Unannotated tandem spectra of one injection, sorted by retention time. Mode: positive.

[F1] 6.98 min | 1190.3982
+++ (30-100%): 808.581,786.596. ++ (5-30%): 809.592,787.601,749.509,184.073. + (0-5%): 810.598.

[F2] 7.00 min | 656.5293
+++ (30-100%): 656.526,621.492,311.258,639.497. ++ (5-30%): 591.372,309.049,337.277,621.428,639.437,385.277,335.258,281.011,509.461. + (0-5%): 252.984,325.035,293.225,361.277,281.027.

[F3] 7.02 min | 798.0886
+++ (30-100%): 184.073,787.605,786.602. ++ (5-30%): 798.089,185.076,749.509,750.511,625.516. + (0-5%): 788.605,626.515,125.000.

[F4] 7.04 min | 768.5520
+++ (30-100%): 627.536,768.561. ++ (5-30%): 341.306,184.073.

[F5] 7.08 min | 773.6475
+++ (30-100%): 773.636. ++ (5-30%): 184.073. + (0-5%): 185.077,186.078,755.633,632.549,604.537,771.190,429.368.

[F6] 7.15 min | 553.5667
+++ (30-100%): 535.528,265.272,264.269. ++ (5-30%): 517.519,283.283,282.280,252.269,253.272,505.514.

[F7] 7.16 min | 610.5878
+++ (30-100%): 610.588. ++ (5-30%): 59.063,575.490. + (0-5%): 534.527,264.266,312.262,552.530,593.497,338.280,608.658,313.260,337.263,282.283,252.274.

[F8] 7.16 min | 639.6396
+++ (30-100%): 639.634,88.111. ++ (5-30%): 552.528,534.534,516.497,264.267,622.307. + (0-5%): 622.429,566.256,510.159,622.331,566.340,86.073,336.182,534.514,504.505,264.277.

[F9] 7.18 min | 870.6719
+++ (30-100%): 812.614. ++ (5-30%): 870.667,184.073.

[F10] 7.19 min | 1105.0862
+++ (30-100%): 534.526,535.531,552.529,553.537. ++ (5-30%): 264.267,552.560,265.277. + (0-5%): 553.568,535.489.

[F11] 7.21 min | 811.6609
+++ (30-100%): 184.073. ++ (5-30%): 185.076.

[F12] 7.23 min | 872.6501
+++ (30-100%): 872.654,814.622. ++ (5-30%): 184.073,813.616. + (0-5%): 439.269,785.648,185.076.

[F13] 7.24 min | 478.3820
+++ (30-100%): 88.112. ++ (5-30%): 371.093,227.188,448.772,448.279,222.910,249.832,222.800.

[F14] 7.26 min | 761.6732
+++ (30-100%): 184.073. ++ (5-30%): 185.077,186.078. + (0-5%): 743.634,125.000.

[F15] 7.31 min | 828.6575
+++ (30-100%): 770.604. ++ (5-30%): 184.073,385.274,444.324,687.576.

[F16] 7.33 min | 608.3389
+++ (30-100%): 573.486. ++ (5-30%): 313.274,591.496,335.256,337.185,337.275. + (0-5%): 280.120,281.122,311.254,336.183,261.219,279.113,552.263,224.055,272.209,243.210,335.175,273.216.

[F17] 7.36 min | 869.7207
+++ (30-100%): 811.670. ++ (5-30%): 184.073,869.723.

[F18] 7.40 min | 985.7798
+++ (30-100%): 811.665,985.776. ++ (5-30%): 184.073.

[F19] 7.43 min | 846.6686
+++ (30-100%): 788.616. ++ (5-30%): 846.660,184.073.

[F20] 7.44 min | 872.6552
+++ (30-100%): 814.632,872.658. ++ (5-30%): 184.073. + (0-5%): 789.610.

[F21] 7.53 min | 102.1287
+++ (30-100%): 60.047,102.127,60.083. + (0-5%): 84.080,58.066.

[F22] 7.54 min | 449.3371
+++ (30-100%): 449.335,59.062. ++ (5-30%): 419.309,419.814. + (0-5%): 162.944,410.303.

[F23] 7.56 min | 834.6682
+++ (30-100%): 775.577,651.585. ++ (5-30%): 184.073,776.619,774.573,650.588. + (0-5%): 629.551.

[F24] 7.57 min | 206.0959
+++ (30-100%): 150.027,206.093,149.024. ++ (5-30%): 170.968,97.096,171.103,145.085,133.080,118.062. + (0-5%): 77.045.

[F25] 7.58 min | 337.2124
+++ (30-100%): 59.062,337.212. ++ (5-30%): 81.072. + (0-5%): 119.086,95.087,149.136,109.108,137.133.

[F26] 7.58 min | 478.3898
+++ (30-100%): 88.112,478.384. ++ (5-30%): 396.407,167.993. + (0-5%): 461.285.

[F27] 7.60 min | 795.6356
+++ (30-100%): 795.629. ++ (5-30%): 736.559,612.567. + (0-5%): 132.137,184.073,793.107.

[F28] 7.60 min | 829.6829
+++ (30-100%): 829.675. ++ (5-30%): 184.073. + (0-5%): 667.638,649.642,811.672,771.617,822.651,821.662,810.600,167.152,649.615,646.485,794.629,762.566,769.556.

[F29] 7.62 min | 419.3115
+++ (30-100%): 419.315. ++ (5-30%): 149.022,410.303,162.948,275.195,71.091,410.797,262.270,234.144,127.152,71.085,262.251. + (0-5%): 222.028,85.100,275.156,222.013.

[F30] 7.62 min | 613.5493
+++ (30-100%): 578.510,613.551. ++ (5-30%): 315.278,314.283,339.277,577.529. + (0-5%): 576.513,338.283,316.288,313.268,337.274,340.300,340.281,596.530,339.297.

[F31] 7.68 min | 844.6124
+++ (30-100%): 786.601. ++ (5-30%): 785.549,184.073.

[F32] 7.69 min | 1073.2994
+++ (30-100%): 1073.310. ++ (5-30%): 355.070,446.124,665.470,682.490,664.456,1038.302,371.106,281.047,1038.251. + (0-5%): 430.106,429.076,835.669,356.068,342.012,372.099,282.055,297.082.

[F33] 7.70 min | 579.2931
+++ (30-100%): 301.141. ++ (5-30%): 579.296.

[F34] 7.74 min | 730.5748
+++ (30-100%): 730.568,339.288. ++ (5-30%): 392.289,589.554. + (0-5%): 462.289,307.295,294.310,448.321,265.251,728.235,712.554.

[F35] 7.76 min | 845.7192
+++ (30-100%): 787.669. ++ (5-30%): 845.717,184.073. + (0-5%): 787.591.

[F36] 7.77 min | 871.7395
+++ (30-100%): 813.684. ++ (5-30%): 184.073,871.735.

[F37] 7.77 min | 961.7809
+++ (30-100%): 787.667,961.778. ++ (5-30%): 184.073.

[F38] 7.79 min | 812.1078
+++ (30-100%): 184.073,809.651. ++ (5-30%): 788.670,787.668,753.582,752.586,628.588,751.576,776.595,777.592,627.582,789.681. + (0-5%): 185.076,653.600,626.590,750.583,629.583,750.557.

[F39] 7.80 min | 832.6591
+++ (30-100%): 832.653,774.633. ++ (5-30%): 184.073. + (0-5%): 670.636,612.608,649.518,803.119,691.600,773.525,630.625,652.634,773.494,803.606,803.629.

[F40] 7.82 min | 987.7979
+++ (30-100%): 813.684,987.797. ++ (5-30%): 184.073.

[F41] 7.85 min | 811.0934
+++ (30-100%): 793.669,184.073,752.583,751.578,792.669,631.620,627.590. ++ (5-30%): 630.618,264.269,628.593,613.610,626.581,612.610,265.272,649.633,787.658. + (0-5%): 750.579,648.629.

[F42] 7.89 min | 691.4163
+++ (30-100%): 413.268,691.420. ++ (5-30%): 301.142.

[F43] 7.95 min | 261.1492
+++ (30-100%): 98.974,160.040,139.995,141.003. ++ (5-30%): 99.979,158.999,158.011,141.040,201.038,159.034.

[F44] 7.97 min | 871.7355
+++ (30-100%): 813.683. ++ (5-30%): 871.735,184.073. + (0-5%): 812.569.

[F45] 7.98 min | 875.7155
+++ (30-100%): 817.651,184.073. ++ (5-30%): 185.075,816.576,788.607,788.645. + (0-5%): 845.631,816.641,816.606.

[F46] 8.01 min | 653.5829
+++ (30-100%): 59.062,356.290. ++ (5-30%): 355.284,618.552,576.495,651.515,380.291,548.468,381.296,379.286,520.428,492.412. + (0-5%): 408.334,635.616,635.641.

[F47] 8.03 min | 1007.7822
+++ (30-100%): 617.509,1007.793,413.265. + (0-5%): 616.559,833.701,876.698.

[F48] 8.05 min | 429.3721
+++ (30-100%): 429.375. ++ (5-30%): 165.090,411.372,191.103. + (0-5%): 383.347,163.108,135.078,177.083,177.098,159.084,215.138,186.119.

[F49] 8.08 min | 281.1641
+++ (30-100%): 151.028,150.026,149.023. ++ (5-30%): 281.163,207.090,206.090,122.030. + (0-5%): 205.087,121.028,123.031,94.038.

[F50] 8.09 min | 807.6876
+++ (30-100%): 807.691. ++ (5-30%): 748.618,624.627. + (0-5%): 184.072,624.565,748.508,748.556,594.621,624.500,805.040,805.105,185.080,748.466,600.624,388.290,360.260,624.593,420.331.

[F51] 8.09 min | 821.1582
+++ (30-100%): 821.156. ++ (5-30%): 762.582,638.585,791.627,763.628,619.616,763.591,819.055,807.679. + (0-5%): 184.073,819.030,803.655,781.570,601.610,792.144,548.419,618.611,175.124.

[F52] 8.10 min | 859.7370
+++ (30-100%): 801.685,859.731. ++ (5-30%): 184.073.

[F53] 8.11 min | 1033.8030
+++ (30-100%): 643.527,1033.804,413.266. + (0-5%): 642.582.

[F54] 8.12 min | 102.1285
+++ (30-100%): 102.127,60.047,60.083. + (0-5%): 58.067,84.082,74.098,61.068,57.072.

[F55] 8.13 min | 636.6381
+++ (30-100%): 618.619,636.630,264.269. ++ (5-30%): 601.519,600.604,339.293,252.270,282.280. + (0-5%): 250.255,619.527,59.062,588.626,619.618.

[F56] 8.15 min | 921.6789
+++ (30-100%): 643.525,921.672. ++ (5-30%): 823.669,301.139. + (0-5%): 836.688,836.644.

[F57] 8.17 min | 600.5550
+++ (30-100%): 565.515. ++ (5-30%): 600.552,313.272,327.284,583.531. + (0-5%): 299.259,439.377,295.229,327.249.

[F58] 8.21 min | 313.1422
+++ (30-100%): 149.023,91.055,313.145. ++ (5-30%): 205.083,239.071. + (0-5%): 296.239,281.250,65.041,271.938,121.027.

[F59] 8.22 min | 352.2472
+++ (30-100%): 74.098,352.249. + (0-5%): 149.025,335.214,209.173,59.063,86.095,279.095,143.149.

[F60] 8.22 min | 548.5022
+++ (30-100%): 419.350,475.415,548.503,149.059. ++ (5-30%): 167.069,107.051,531.482,163.111. + (0-5%): 205.126,531.248.

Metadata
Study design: Untargeted lipidomics compares hepatic lipid profiles of wild type and knockout mice fed a high fat diet for 10 weeks. Each sample pooled liver tissue from three mice of the same group.
Run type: pooled QC
Method: QTOF positive mode
Data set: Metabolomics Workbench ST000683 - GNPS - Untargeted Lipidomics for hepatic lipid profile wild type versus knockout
